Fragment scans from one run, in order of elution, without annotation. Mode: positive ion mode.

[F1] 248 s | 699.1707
m/z (Th);abundance
89.0598;70
124.0805;45
131.0724;13
133.0857;96
144.0779;18
146.0937;57
155.0984;38
177.1111;100
199.1279;47
221.1404;33
265.1615;40
294.8282;13
382.6582;13
644.0192;14

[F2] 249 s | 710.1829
m/z (Th);abundance
80.0544;38
87.0419;47
89.0598;53
124.0804;28
133.0852;100
146.0945;31
155.0969;21
176.0321;13
177.1137;30
188.1026;20
196.0878;13
210.1118;14
221.1401;21
243.1522;27

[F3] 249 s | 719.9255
m/z (Th);abundance
87.0418;26
89.0577;45
102.0678;18
117.0910;19
124.0833;28
133.0851;100
144.0785;16
155.0990;16
177.1120;56
190.1206;25
199.1269;40
221.1398;26
243.1557;19
265.1669;17

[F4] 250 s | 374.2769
m/z (Th);abundance
119.0828;12
133.1006;11
145.1009;14
147.1160;10
159.1193;10
199.1510;12
207.1358;13
213.1639;15
221.1514;13
235.1724;11
247.1677;23
355.2637;100
356.2643;45
374.2785;29

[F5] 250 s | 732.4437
m/z (Th);abundance
89.0582;76
124.0796;35
133.0856;100
146.0946;36
155.0988;14
164.1068;21
175.0997;14
177.1124;58
190.1268;21
199.1296;17
221.1382;42
287.1770;14
353.2267;14
730.6528;15

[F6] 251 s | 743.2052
m/z (Th);abundance
87.0414;27
89.0591;77
117.0921;20
124.0815;40
133.0850;100
155.0984;30
168.1053;16
177.1123;57
199.1261;24
221.1397;69
243.1489;30
256.1577;16
265.1629;26
740.4357;18

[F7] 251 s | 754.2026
m/z (Th);abundance
89.0582;91
102.0662;36
124.0801;19
133.0853;100
134.0888;16
146.0920;32
161.1197;23
168.1066;14
177.1125;82
178.1141;17
199.1262;16
221.1433;29
265.1666;45
279.8408;16

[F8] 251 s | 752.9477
m/z (Th);abundance
87.0444;14
89.0594;43
102.0690;26
117.0886;14
133.0873;100
146.0952;20
177.1145;60
190.1216;19
199.1247;20
221.1396;24
233.7919;13
287.1754;22
626.2701;14
747.6916;15

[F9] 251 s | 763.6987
m/z (Th);abundance
87.0429;14
89.0600;56
102.0688;16
124.0774;13
131.0687;12
133.0856;100
134.0887;11
155.0997;22
175.0891;12
177.1129;40
188.1030;10
221.1410;17
243.1532;17
265.1603;23

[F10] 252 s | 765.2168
m/z (Th);abundance
87.0434;13
89.0586;80
102.0672;13
124.0811;25
131.0705;18
133.0853;100
177.1138;62
178.1183;16
199.1277;13
210.1148;10
221.1409;44
243.1499;33
265.1618;22
762.7093;18

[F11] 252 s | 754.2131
m/z (Th);abundance
80.0529;31
87.0455;23
89.0595;95
124.0806;38
131.0717;18
133.0856;100
134.0912;19
142.0901;17
177.1123;64
199.1257;24
221.1428;19
232.1311;20
235.7975;29
265.1634;29

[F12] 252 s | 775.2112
m/z (Th);abundance
87.0438;18
89.0589;98
102.0667;18
124.0838;36
133.0864;67
137.0625;23
177.1120;100
190.1204;17
199.1243;19
221.1394;45
243.1552;50
437.2274;16
635.3768;16
773.4604;22

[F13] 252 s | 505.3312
m/z (Th);abundance
80.0542;17
87.0425;10
89.0431;8
89.0591;27
102.0680;24
124.0803;12
133.0838;25
146.0947;15
164.1050;9
168.1060;12
177.1220;6
221.1389;13
412.1158;6
505.3379;100

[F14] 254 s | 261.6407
m/z (Th);abundance
117.9329;16
176.0760;24
177.0765;13
199.1480;16
201.1236;14
214.1073;13
223.1166;71
232.1207;100
241.1087;13
241.1277;22
249.1232;30
250.1302;23
258.1305;13
259.1318;16

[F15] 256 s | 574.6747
m/z (Th);abundance
80.0541;21
87.0429;17
89.0589;76
102.0664;38
124.0806;43
133.0853;100
146.0939;38
155.0984;25
166.0901;15
168.1067;15
177.1120;70
188.1031;16
199.1250;16
221.1386;27

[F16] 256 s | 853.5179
m/z (Th);abundance
80.0542;11
87.0427;13
89.0586;60
102.0669;22
124.0798;24
133.0850;100
146.0914;18
177.1104;71
178.1167;11
199.1262;13
221.1372;17
287.1762;16
850.0159;11
850.5019;11

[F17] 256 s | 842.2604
m/z (Th);abundance
80.0539;30
87.0442;28
89.0586;76
102.0673;31
133.0830;100
146.0926;45
155.0968;33
168.1071;16
177.1164;24
199.1230;43
243.1525;25
265.1714;34
441.2727;15
807.6983;15

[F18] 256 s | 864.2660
m/z (Th);abundance
89.0596;87
124.0782;32
133.0856;84
155.0990;26
159.1016;17
168.1056;36
175.0961;19
177.1150;100
178.1131;23
199.1284;18
221.1372;18
243.1544;18
861.7561;30
862.2650;19

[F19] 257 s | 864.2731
m/z (Th);abundance
80.0521;12
89.0590;53
102.0671;16
124.0807;25
133.0856;100
175.0971;15
177.1122;36
199.1221;24
221.1404;41
243.1515;29
250.8233;10
265.1589;22
861.4997;15
861.6385;10

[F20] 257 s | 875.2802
m/z (Th);abundance
87.0436;40
89.0599;90
124.0815;17
131.0692;27
133.0845;100
146.0949;17
155.1060;27
161.1179;14
188.1048;18
199.1254;32
221.1381;32
234.1485;16
243.1488;17
265.1655;16

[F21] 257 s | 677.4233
m/z (Th);abundance
80.0539;16
89.0599;69
102.0664;33
117.0900;23
124.0784;35
133.0850;100
144.0763;14
146.0963;17
155.0971;36
166.0884;15
177.1104;74
199.1266;23
221.1375;20
243.1518;16

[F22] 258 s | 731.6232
m/z (Th);abundance
87.0424;13
89.0588;53
117.0904;13
124.0814;14
133.0847;100
146.0948;16
166.0912;20
177.1113;68
188.1039;25
199.1260;21
221.1379;13
232.1290;23
254.1416;13
729.4291;14

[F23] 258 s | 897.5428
m/z (Th);abundance
89.0588;95
102.0689;21
117.0902;29
124.0798;25
131.0679;25
133.0848;100
146.0915;38
155.0989;19
168.1008;18
177.1112;53
199.1222;28
221.1401;20
757.5757;16
895.2788;19

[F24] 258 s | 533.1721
m/z (Th);abundance
80.0535;20
87.0445;15
89.0584;100
102.0657;47
124.0788;52
133.0844;79
144.0764;15
146.0938;18
166.0885;40
177.1108;46
188.1024;23
190.1204;19
207.0511;14
221.1390;16

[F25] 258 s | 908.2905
m/z (Th);abundance
87.0426;18
89.0594;53
115.0746;27
133.0845;100
221.1366;19
265.1648;16
298.1645;12
353.2226;20
439.2493;13
482.2549;13
890.5016;13
905.5356;12
905.7875;16
906.7673;15

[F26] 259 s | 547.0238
m/z (Th);abundance
80.0529;26
89.0582;100
102.0674;43
117.0899;14
124.0801;28
133.0853;86
144.0748;49
146.0921;40
155.0999;19
166.0880;17
177.1106;66
188.1023;21
221.1293;19
232.1300;25

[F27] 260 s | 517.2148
m/z (Th);abundance
80.0542;32
87.0407;24
89.0583;100
102.0656;24
124.0788;24
133.0851;33
142.9356;61
144.0734;14
146.0932;32
155.1010;11
160.9482;16
168.1064;34
177.1100;54
517.2139;55

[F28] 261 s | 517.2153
m/z (Th);abundance
89.0569;17
124.0799;24
133.0860;23
137.0621;9
142.9361;100
160.9454;9
161.0656;12
177.1060;19
188.1011;14
235.0655;8
235.7854;8
393.2199;8
514.2838;8
517.2188;43

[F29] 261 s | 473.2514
m/z (Th);abundance
121.0977;5
133.0970;7
135.1167;14
149.1333;5
161.1318;5
175.1462;8
201.1661;6
215.1787;6
248.1598;5
275.1961;9
289.2104;5
357.2753;100
358.2748;16
375.2807;12

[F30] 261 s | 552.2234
m/z (Th);abundance
80.0527;35
89.0584;74
102.0651;56
124.0786;34
133.0826;100
146.0915;36
155.0961;26
177.1111;44
413.2319;53
431.2413;23
493.1800;28
511.1984;36
529.2059;98
530.2064;35

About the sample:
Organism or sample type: Homo sapiens
Mass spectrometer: impact
Study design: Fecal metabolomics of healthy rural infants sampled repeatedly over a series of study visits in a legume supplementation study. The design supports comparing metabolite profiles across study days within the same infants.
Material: feces
Time: day 2
Clinical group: healthy
Method: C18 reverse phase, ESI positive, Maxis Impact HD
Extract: ethanol-water (9:1)
Data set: Malawi Legume Study
Tags: Stool, metabolomics
